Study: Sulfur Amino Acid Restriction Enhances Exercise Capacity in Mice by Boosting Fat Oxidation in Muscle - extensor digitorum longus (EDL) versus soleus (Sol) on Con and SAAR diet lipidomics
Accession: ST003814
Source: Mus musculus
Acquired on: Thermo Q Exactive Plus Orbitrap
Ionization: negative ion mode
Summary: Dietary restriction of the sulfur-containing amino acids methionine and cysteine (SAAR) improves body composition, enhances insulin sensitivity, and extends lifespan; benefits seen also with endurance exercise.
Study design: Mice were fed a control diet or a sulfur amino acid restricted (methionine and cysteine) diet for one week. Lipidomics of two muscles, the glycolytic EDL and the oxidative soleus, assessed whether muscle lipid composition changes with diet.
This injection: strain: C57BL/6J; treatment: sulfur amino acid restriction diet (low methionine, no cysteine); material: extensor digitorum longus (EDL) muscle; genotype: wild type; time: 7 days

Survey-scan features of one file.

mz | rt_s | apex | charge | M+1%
375.218 | 499 | 1.1e5 | - | -
724.395 | 499 | 1.1e5 | - | -
407.317 | 500 | 5.1e5 | 1 | 27
331.228 | 500 | 4.1e5 | 1 | 22
555.426 | 500 | 1.4e5 | - | -
277.166 | 502 | 9.3e5 | - | -
251.129 | 502 | 4.6e5 | - | -
569.223 | 502 | 2.4e5 | - | -
664.384 | 502 | 2.1e5 | - | -
339.054 | 502 | 1.7e5 | - | -
682.395 | 502 | 1.6e5 | - | -
553.411 | 502 | 1.6e5 | - | -
297.410 | 502 | 1.3e5 | - | -
419.281 | 502 | 1.1e5 | - | -
701.391 | 502 | 1.1e5 | - | -
299.223 | 503 | 8.4e5 | 1 | 18
489.260 | 503 | 6.4e5 | 1 | 34
413.328 | 503 | 4.1e5 | 1 | 30
423.348 | 503 | 3.8e5 | - | -
223.029 | 503 | 3.1e5 | - | -
541.411 | 503 | 2.1e5 | 1 | 35
307.265 | 503 | 1.7e5 | - | -
351.174 | 503 | 1.6e5 | - | -
536.300 | 503 | 1.5e5 | - | -
698.426 | 503 | 1.3e5 | - | -
427.344 | 505 | 4.9e5 | - | -
357.208 | 505 | 2.9e5 | - | -
511.401 | 505 | 2.8e5 | 1 | 36
662.366 | 505 | 1.6e5 | - | -
365.306 | 505 | 1.5e5 | - | -
506.326 | 505 | 1.4e5 | - | -
485.385 | 505 | 1.3e5 | - | -
474.343 | 505 | 1.3e5 | - | -
285.186 | 505 | 1.1e5 | - | -
338.213 | 505 | 9.9e4 | - | -
680.415 | 505 | 9.8e4 | - | -
411.348 | 506 | 4.9e5 | 1 | 23
411.180 | 506 | 1.9e5 | - | -
690.400 | 506 | 1.4e5 | - | -
341.306 | 507 | 7.7e5 | 1 | 27
453.359 | 507 | 4.9e5 | 1 | 25
341.213 | 507 | 4.1e5 | 1 | 25
421.333 | 507 | 2.2e5 | 1 | 32
200.174 | 507 | 1.3e5 | - | -
859.482 | 507 | 1.1e5 | - | -
413.364 | 507 | 1.1e5 | - | -
424.353 | 507 | 9.9e4 | - | -
441.359 | 509 | 3.2e5 | 1 | 28
297.082 | 509 | 1.8e5 | - | -
357.301 | 509 | 1.2e5 | - | -
407.208 | 509 | 1.0e5 | - | -
428.338 | 510 | 5.6e5 | 1 | 28
421.294 | 510 | 4.0e5 | 1 | 22
345.244 | 510 | 3.8e5 | - | -
538.352 | 510 | 2.6e5 | 1 | 46
540.368 | 510 | 1.8e5 | - | -
339.090 | 510 | 1.6e5 | - | -
704.415 | 510 | 1.5e5 | - | -
269.155 | 510 | 1.5e5 | - | -
751.577 | 510 | 1.1e5 | - | -
478.294 | 512 | 3.3e5 | 1 | 34
688.416 | 512 | 3.0e5 | - | -
723.389 | 512 | 2.9e5 | 1 | 48
375.267 | 512 | 2.8e5 | - | -
223.171 | 512 | 1.9e5 | - | -
793.439 | 512 | 1.4e5 | 1 | 55
568.363 | 513 | 2.7e5 | 1 | 41
396.247 | 513 | 1.2e5 | - | -
351.291 | 514 | 3.5e5 | 1 | 21
391.285 | 514 | 2.0e5 | - | -
499.402 | 514 | 1.0e5 | - | -
669.401 | 516 | 1.9e5 | 1 | 52
297.078 | 516 | 1.8e5 | - | -
264.161 | 516 | 1.6e5 | - | -
341.270 | 517 | 4.2e5 | 1 | 20
445.309 | 517 | 1.9e5 | - | -
472.328 | 517 | 1.4e5 | - | -
219.846 | 517 | 1.1e5 | - | -
205.160 | 519 | 5.8e5 | 1 | 17
355.322 | 519 | 4.7e5 | 1 | 23
395.244 | 519 | 4.4e5 | - | -
353.189 | 519 | 3.0e5 | - | -
303.233 | 519 | 1.8e5 | - | -
962.558 | 519 | 1.7e5 | - | -
425.365 | 519 | 1.1e5 | - | -
436.284 | 520 | 6.5e5 | 1 | 27
707.395 | 520 | 2.2e5 | 1 | 36
493.390 | 520 | 2.1e5 | - | -
734.413 | 520 | 1.6e5 | 1 | 50
355.187 | 520 | 1.0e5 | - | -
486.380 | 521 | 4.8e5 | 1 | 30
671.417 | 521 | 4.1e5 | 1 | 47
333.244 | 521 | 3.9e5 | 1 | 23
473.341 | 521 | 1.4e5 | - | -
276.161 | 521 | 1.4e5 | - | -
435.311 | 521 | 1.4e5 | - | -
497.385 | 523 | 7.7e5 | 1 | 34
960.547 | 523 | 6.7e5 | 1 | 51
365.234 | 523 | 5.4e5 | 1 | 26
284.268 | 523 | 3.7e5 | - | -
355.228 | 523 | 3.6e5 | 1 | 24
858.479 | 523 | 2.4e5 | - | -
934.492 | 523 | 1.2e5 | - | -
405.301 | 523 | 1.1e5 | - | -
389.283 | 523 | 1.1e5 | - | -
309.186 | 523 | 1.1e5 | - | -
344.232 | 523 | 1.0e5 | - | -
353.174 | 524 | 4.1e5 | 1 | 20
585.218 | 524 | 2.6e5 | 1 | 28
944.551 | 524 | 1.7e5 | - | -
581.444 | 524 | 1.2e5 | - | -
942.536 | 524 | 1.1e5 | - | -
295.190 | 524 | 1.0e5 | - | -
467.375 | 526 | 8.1e5 | 1 | 29
380.224 | 526 | 6.1e5 | 1 | 29
301.217 | 526 | 3.0e5 | 1 | 25
530.370 | 526 | 1.9e5 | - | -
301.181 | 526 | 1.8e5 | - | -
469.391 | 527 | 3.5e5 | - | -
247.171 | 527 | 2.9e5 | - | -
281.174 | 527 | 2.1e5 | - | -
401.231 | 527 | 2.0e5 | - | -
333.221 | 527 | 1.8e5 | - | -
297.405 | 527 | 1.7e5 | - | -
413.210 | 527 | 1.7e5 | - | -
231.176 | 527 | 1.6e5 | - | -
537.416 | 527 | 1.1e5 | - | -
386.092 | 528 | 1.0e6 | 1 | 20
423.349 | 528 | 3.9e5 | 1 | 30
351.216 | 528 | 3.3e5 | - | -
427.307 | 528 | 3.0e5 | 1 | 25
200.174 | 528 | 2.1e5 | - | -
567.428 | 528 | 2.1e5 | 1 | 34
225.223 | 528 | 1.5e5 | - | -
950.489 | 528 | 1.5e5 | 1 | 57
389.270 | 528 | 9.8e4 | - | -
237.186 | 530 | 2.7e5 | - | -
918.499 | 530 | 2.2e5 | 1 | 59
439.380 | 531 | 6.3e5 | 1 | 29
355.286 | 531 | 3.7e5 | 1 | 22
502.375 | 531 | 1.2e5 | - | -
803.460 | 531 | 9.9e4 | 1 | 62
349.242 | 533 | 2.7e5 | 1 | 24
291.161 | 533 | 1.4e5 | - | -
512.395 | 533 | 1.2e5 | - | -
297.411 | 533 | 1.2e5 | - | -
369.338 | 533 | 1.0e5 | - | -
540.243 | 534 | 1.0e6 | 1 | 37
567.262 | 534 | 4.3e5 | 1 | 38
371.223 | 534 | 1.3e5 | - | -
462.300 | 536 | 3.5e5 | 1 | 38
388.156 | 536 | 3.0e5 | 1 | 28
309.280 | 536 | 2.6e5 | - | -
327.291 | 537 | 2.5e5 | 1 | 25
481.390 | 537 | 1.8e5 | 1 | 34
902.503 | 537 | 1.2e5 | 1 | 52
842.484 | 538 | 1.4e5 | 1 | 54
936.547 | 538 | 1.3e5 | 1 | 58
289.218 | 540 | 4.0e5 | 1 | 20
343.286 | 540 | 1.4e5 | - | -
734.413 | 540 | 1.2e5 | - | -
884.493 | 540 | 1.1e5 | 1 | 49
287.202 | 540 | 1.1e5 | - | -
671.417 | 541 | 5.9e5 | 1 | 44
508.342 | 541 | 5.6e5 | 1 | 34
748.392 | 541 | 5.1e5 | 1 | 38
397.333 | 541 | 3.0e5 | 1 | 29
295.171 | 541 | 2.6e5 | - | -
880.557 | 541 | 1.9e5 | - | -
707.395 | 541 | 1.9e5 | - | -
435.348 | 541 | 1.2e5 | - | -
777.444 | 541 | 9.8e4 | - | -
367.322 | 543 | 1.1e6 | 1 | 24
664.382 | 543 | 7.1e5 | 1 | 32
721.374 | 543 | 6.2e5 | 1 | 42
347.154 | 543 | 3.2e5 | 1 | 21
746.385 | 543 | 1.5e5 | - | -
239.202 | 544 | 9.1e5 | 1 | 16
351.291 | 544 | 6.9e5 | 1 | 24
327.254 | 544 | 6.1e5 | 1 | 22
321.207 | 544 | 4.2e5 | 1 | 24
343.228 | 544 | 3.9e5 | - | -
558.334 | 544 | 3.2e5 | 1 | 27
485.312 | 544 | 2.5e5 | - | -
449.364 | 545 | 2.7e5 | 1 | 28
652.384 | 545 | 1.8e5 | 1 | 33
585.385 | 545 | 1.3e5 | - | -
866.453 | 545 | 1.2e5 | - | -
249.186 | 545 | 1.1e5 | - | -
839.437 | 545 | 1.1e5 | - | -
583.458 | 547 | 1.3e5 | 1 | 40
437.364 | 548 | 4.4e5 | 1 | 30
470.394 | 548 | 1.0e5 | - | -
225.186 | 550 | 4.7e5 | 1 | 16
692.416 | 550 | 1.4e5 | - | -
595.459 | 550 | 1.1e5 | - | -
755.439 | 550 | 1.0e5 | - | -
383.354 | 551 | 5.0e5 | 1 | 24
495.406 | 551 | 2.8e5 | 1 | 35
564.332 | 551 | 2.5e5 | 1 | 35
